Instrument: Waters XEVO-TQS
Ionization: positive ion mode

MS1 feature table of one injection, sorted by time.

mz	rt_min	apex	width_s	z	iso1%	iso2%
761.131	6.84	1.7e7	116	-	-	-
665.952	6.84	1.3e7	14	-	-	-
666.400	6.84	1.3e7	9	-	-	-
761.067	6.88	1.6e7	131	-	-	-
340.069	6.90	1.5e7	14	-	-	-
577.748	6.90	1.4e7	17	-	-	-
430.457	6.90	1.4e7	7	-	-	-
445.821	6.90	1.4e7	13	-	-	-
665.824	6.90	1.2e7	13	-	-	-
489.925	6.92	1.7e7	15	-	-	-
343.782	6.94	1.4e7	7	-	-	-
144.939	6.94	1.4e7	24	-	-	-
161.584	6.95	1.3e7	17	-	-	-
761.259	6.95	1.3e7	9	-	-	-
709.925	6.95	1.3e7	13	-	-	-
430.586	6.97	1.5e7	12	-	-	-
446.269	6.97	1.3e7	9	-	-	-
445.949	6.99	1.6e7	34	-	-	-
430.393	6.99	1.2e7	9	-	-	-
610.009	7.03	1.2e7	8	-	-	-
402.163	7.04	1.6e7	155	-	-	-
710.054	7.06	1.2e7	8	-	-	-
621.786	7.10	1.5e7	27	-	-	-
446.013	7.10	1.4e7	37	-	-	-
118.049	7.12	1.5e7	14	-	-	-
798.383	7.12	1.5e7	19	-	-	-
710.118	7.14	1.5e7	4	-	-	-
239.818	7.21	1.3e7	9	-	-	-
709.990	7.21	1.2e7	9	-	-	-
402.035	7.25	1.5e7	7	-	-	-
118.241	7.26	1.3e7	5	-	-	-
430.521	7.28	1.3e7	21	-	-	-
751.146	7.32	1.7e7	48	-	-	-
761.195	7.32	1.3e7	8	-	-	-
326.626	7.32	1.2e7	10	-	-	-
665.888	7.34	1.5e7	28	-	-	-
430.457	7.34	1.4e7	12	-	-	-
359.594	7.35	1.6e7	15	-	-	-
751.274	7.35	1.4e7	5	-	-	-
490.437	7.35	1.4e7	17	-	-	-
161.584	7.41	1.6e7	27	-	-	-
344.038	7.43	1.6e7	35	-	-	-
666.016	7.43	1.6e7	31	-	-	-
339.365	7.45	1.5e7	91	-	-	-
487.749	7.45	1.4e7	7	-	-	-
342.181	7.46	1.5e7	40	-	-	-
343.718	7.48	1.7e7	58	-	-	-
343.590	7.50	1.4e7	27	-	-	-
118.305	7.52	1.5e7	11	-	-	-
326.754	7.52	1.4e7	13	-	-	-
533.709	7.54	1.5e7	10	-	-	-
144.747	7.55	1.4e7	13	-	-	-
402.163	7.57	1.4e7	24	-	-	-
326.946	7.57	1.3e7	8	-	-	-
760.619	7.59	1.5e7	17	-	-	-
445.885	7.59	1.5e7	19	-	-	-
402.227	7.63	1.6e7	201	-	-	-
144.875	7.63	1.5e7	44	-	-	-
401.971	7.63	1.4e7	11	-	-	-
402.099	7.63	1.3e7	20	-	-	-
446.141	7.65	1.6e7	16	-	-	-
326.498	7.65	1.5e7	46	-	-	-
709.925	7.66	1.5e7	21	-	-	-
326.433	7.70	1.6e7	92	-	-	-
322.464	7.72	1.4e7	7	-	-	-
144.939	7.74	1.7e7	115	-	-	-
144.747	7.74	1.6e7	82	-	-	-
343.846	7.74	1.6e7	109	-	-	-
325.089	7.74	1.5e7	67	-	-	-
343.974	7.76	1.6e7	94	-	-	-
445.949	7.77	1.6e7	27	-	-	-
446.077	7.77	1.5e7	126	-	-	-
446.205	7.77	1.5e7	26	-	-	-
751.274	7.77	1.4e7	22	-	-	-
750.570	7.77	1.4e7	25	-	-	-
750.698	7.79	1.7e7	125	-	-	-
751.082	7.79	1.6e7	145	-	-	-
339.301	7.81	1.7e7	11	-	-	-
751.210	7.81	1.6e7	34	-	-	-
118.305	7.81	1.4e7	19	-	-	-
446.269	7.81	1.4e7	14	-	-	-
240.074	7.83	1.6e7	24	-	-	-
710.310	7.83	1.5e7	14	-	-	-
327.010	7.83	1.4e7	27	-	-	-
709.990	7.85	1.6e7	94	-	-	-
240.010	7.85	1.5e7	22	-	-	-
326.754	7.86	1.5e7	71	-	-	-
489.797	7.88	1.7e7	131	-	-	-
710.118	7.88	1.4e7	40	-	-	-
239.882	7.88	1.4e7	20	-	-	-
534.477	7.90	1.6e7	120	-	-	-
326.946	7.90	1.5e7	70	-	-	-
359.594	7.92	1.6e7	11	-	-	-
239.946	7.92	1.5e7	13	-	-	-
430.329	7.92	1.4e7	16	-	-	-
326.882	7.94	1.6e7	66	-	-	-
754.090	7.94	1.5e7	68	-	-	-
750.634	7.96	1.5e7	82	-	-	-
180.663	7.97	1.5e7	11	-	-	-
322.849	7.99	1.7e7	95	-	-	-
578.516	7.99	1.7e7	113	-	-	-
322.977	7.99	1.5e7	54	-	-	-
144.683	7.99	1.5e7	76	-	-	-
326.369	7.99	1.5e7	31	-	-	-
754.218	7.99	1.4e7	14	-	-	-
402.163	7.99	1.4e7	12	-	-	-
666.144	8.01	1.7e7	146	-	-	-
344.038	8.01	1.4e7	9	-	-	-
665.952	8.03	1.7e7	125	-	-	-
533.709	8.03	1.5e7	67	-	-	-
343.910	8.03	1.5e7	22	-	-	-
578.580	8.03	1.3e7	19	-	-	-
322.656	8.05	1.6e7	69	-	-	-
709.925	8.05	1.3e7	7	-	-	-
145.067	8.06	1.7e7	128	-	-	-
342.181	8.06	1.4e7	24	-	-	-
666.464	8.06	1.4e7	56	-	-	-
240.458	8.06	1.3e7	11	-	-	-
145.195	8.08	1.5e7	81	-	-	-
446.205	8.10	1.5e7	75	-	-	-
179.382	8.10	1.3e7	12	-	-	-
445.885	8.12	1.4e7	11	-	-	-
402.035	8.12	1.4e7	10	-	-	-
402.227	8.12	1.3e7	8	-	-	-
666.400	8.14	1.7e7	106	-	-	-
683.426	8.14	1.3e7	8	-	-	-
665.760	8.14	1.3e7	8	-	-	-
446.269	8.16	1.5e7	61	-	-	-
180.663	8.16	1.4e7	20	-	-	-
326.690	8.17	1.6e7	97	-	-	-
343.718	8.19	1.5e7	54	-	-	-
685.283	8.19	1.2e7	11	-	-	-
751.146	8.21	1.7e7	64	-	-	-
326.818	8.21	1.5e7	71	-	-	-
240.074	8.21	1.4e7	10	-	-	-
322.464	8.23	1.5e7	12	-	-	-
236.168	8.25	1.4e7	55	-	-	-
343.654	8.25	1.4e7	35	-	-	-
233.480	8.26	1.7e7	69	-	-	-
446.013	8.26	1.7e7	73	-	-	-
240.010	8.26	1.5e7	21	-	-	-
621.722	8.26	1.5e7	68	-	-	-
577.684	8.26	1.4e7	54	-	-	-
149.740	8.26	1.3e7	7	-	-	-
233.544	8.28	1.7e7	92	-	-	-
710.310	8.28	1.7e7	64	-	-	-
577.748	8.28	1.6e7	58	-	-	-
235.464	8.28	1.5e7	50	-	-	-
149.804	8.28	1.5e7	52	-	-	-
751.210	8.28	1.3e7	20	-	-	-
710.374	8.32	1.5e7	63	-	-	-
709.862	8.32	1.4e7	54	-	-	-
239.946	8.32	1.4e7	10	-	-	-
344.038	8.34	1.4e7	31	-	-	-
387.952	8.34	1.1e7	8	-	-	-
181.239	8.36	1.7e7	69	-	-	-
322.592	8.37	1.6e7	98	-	-	-
665.760	8.37	1.4e7	45	-	-	-
402.035	8.39	1.5e7	43	-	-	-
402.099	8.39	1.4e7	35	-	-	-
402.355	8.39	1.2e7	22	-	-	-
754.282	8.41	1.5e7	71	-	-	-
754.410	8.43	1.5e7	47	-	-	-
753.962	8.43	1.5e7	52	-	-	-
622.490	8.45	1.6e7	63	-	-	-
144.619	8.45	1.4e7	60	-	-	-
754.346	8.45	1.3e7	42	-	-	-
666.528	8.45	1.3e7	38	-	-	-
149.740	8.47	1.5e7	36	-	-	-
753.898	8.47	1.4e7	27	-	-	-
327.010	8.47	1.3e7	31	-	-	-
334.692	8.47	1.2e7	8	-	-	-
487.301	8.50	1.2e7	7	-	-	-
340.133	8.50	1.1e7	7	-	-	-
754.218	8.52	1.6e7	51	-	-	-
750.634	8.52	1.5e7	15	-	-	-
240.266	8.52	1.5e7	33	-	-	-
180.599	8.52	1.4e7	11	-	-	-
513.801	8.52	1.3e7	22	-	-	-
487.493	8.52	1.1e7	7	-	-	-
234.184	8.54	1.5e7	71	-	-	-
387.952	8.54	1.2e7	15	-	-	-
709.925	8.56	1.5e7	57	-	-	-
710.054	8.56	1.5e7	57	-	-	-
164.081	8.57	1.4e7	10	-	-	-
457.727	8.57	1.3e7	8	-	-	-
622.554	8.59	1.4e7	46	-	-	-
533.645	8.61	1.3e7	14	-	-	-
446.397	8.63	1.3e7	28	-	-	-
150.381	8.63	1.1e7	10	-	-	-
149.932	8.65	1.7e7	56	-	-	-
362.666	8.65	1.2e7	24	-	-	-
578.644	8.65	1.2e7	7	-	-	-
267.410	8.65	1.1e7	10	-	-	-
757.483	8.67	1.2e7	12	-	-	-
753.770	8.67	1.2e7	15	-	-	-
665.888	8.68	1.6e7	87	-	-	-
239.946	8.68	1.3e7	25	-	-	-
235.528	8.70	1.6e7	71	-	-	-
489.733	8.70	1.5e7	82	-	-	-
